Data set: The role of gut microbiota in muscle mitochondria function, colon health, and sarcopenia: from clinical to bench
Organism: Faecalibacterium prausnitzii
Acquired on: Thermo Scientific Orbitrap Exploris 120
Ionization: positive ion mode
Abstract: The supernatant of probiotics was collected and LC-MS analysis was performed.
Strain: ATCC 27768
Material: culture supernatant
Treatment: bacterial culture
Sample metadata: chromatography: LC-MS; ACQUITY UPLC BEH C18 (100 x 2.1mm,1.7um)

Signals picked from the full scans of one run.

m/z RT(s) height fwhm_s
589.4 145 7.8e5 3
686.4 145 7.4e5 4
392.2 145 7.3e5 3
303.2 145 6.7e5 4
70.1 145 6.1e5 4
697.4 145 5.5e5 5
635.3 145 4.5e5 5
112.1 145 4.5e5 3
630.4 145 3.6e5 7
839.5 145 3.0e5 7
259.1 145 2.8e5 3
837.5 145 2.5e5 11
363.2 145 2.5e5 3
675.4 146 1.8e6 5
421.2 146 1.2e6 5
195.1 146 1.0e6 4
592.3 146 9.5e5 4
544.3 146 6.5e5 6
625.7 146 3.9e5 6
640.4 146 3.7e5 3
419.2 146 3.3e5 5
476.2 146 3.0e5 7
415.2 146 2.4e5 8
722.4 146 2.1e5 4
484.3 146 1.6e6 5
400.3 146 1.3e6 7
239.1 146 1.3e6 4
536.3 146 7.8e5 5
187.1 146 6.3e5 7
175.1 146 5.7e5 5
273.2 146 4.5e5 3
313.2 146 4.5e5 3
495.3 146 3.8e5 4
503.2 146 3.6e5 7
640.7 146 2.8e5 5
655.1 146 2.1e5 5
701.4 147 1.7e6 3
227.1 147 1.0e6 3
624.2 147 8.4e5 3
417.3 147 7.9e5 8
391.2 147 6.3e5 9
267.1 147 5.7e5 5
595.4 147 5.2e5 5
506.3 147 4.6e5 5
301.2 147 4.3e5 3
248.1 147 3.5e5 3
653.4 147 3.2e5 9
487.3 147 3.0e5 3
929.5 147 2.6e5 7
145.1 147 2.3e5 4
283.2 147 2.3e5 6
761.5 147 2.2e5 5
104.1 147 2.2e5 4
528.3 148 1.4e6 5
322.2 148 6.7e5 3
610.4 148 5.7e5 5
347.2 148 5.5e5 2
285.1 148 2.7e5 4
296.2 148 2.7e5 4
625.3 148 2.5e5 3
130.1 148 2.2e5 4
821.5 148 1.9e5 5
548.3 148 2.6e6 4
299.2 148 2.0e6 3
306.1 148 2.0e6 3
274.2 148 1.9e6 4
639.3 148 1.8e6 5
479.2 148 1.7e6 3
679.3 148 1.6e6 3
183.1 148 8.0e5 3
311.2 148 6.9e5 3
570.3 148 5.5e5 5
416.2 148 4.4e5 7
836.5 148 4.3e5 7
498.3 149 2.3e6 5
483.2 149 1.9e6 5
181.1 149 9.5e5 6
525.3 149 7.5e5 5
740.4 149 6.7e5 4
381.2 149 4.9e5 7
471.2 149 4.8e5 3
336.2 149 4.8e5 8
587.3 149 4.7e5 5
422.2 149 4.1e5 7
499.2 149 3.9e5 11
155.1 149 3.1e5 4
703.4 149 2.4e5 4
450.2 149 2.4e5 2
373.2 150 2.4e6 7
251.1 150 1.9e6 6
287.2 150 1.4e6 3
539.3 150 1.2e6 5
788.5 150 1.1e6 5
542.3 150 9.6e5 3
689.4 150 8.1e5 3
282.2 150 7.2e5 3
641.4 150 6.6e5 4
574.3 150 5.5e5 6
128.1 150 5.0e5 6
179.1 150 4.0e5 6
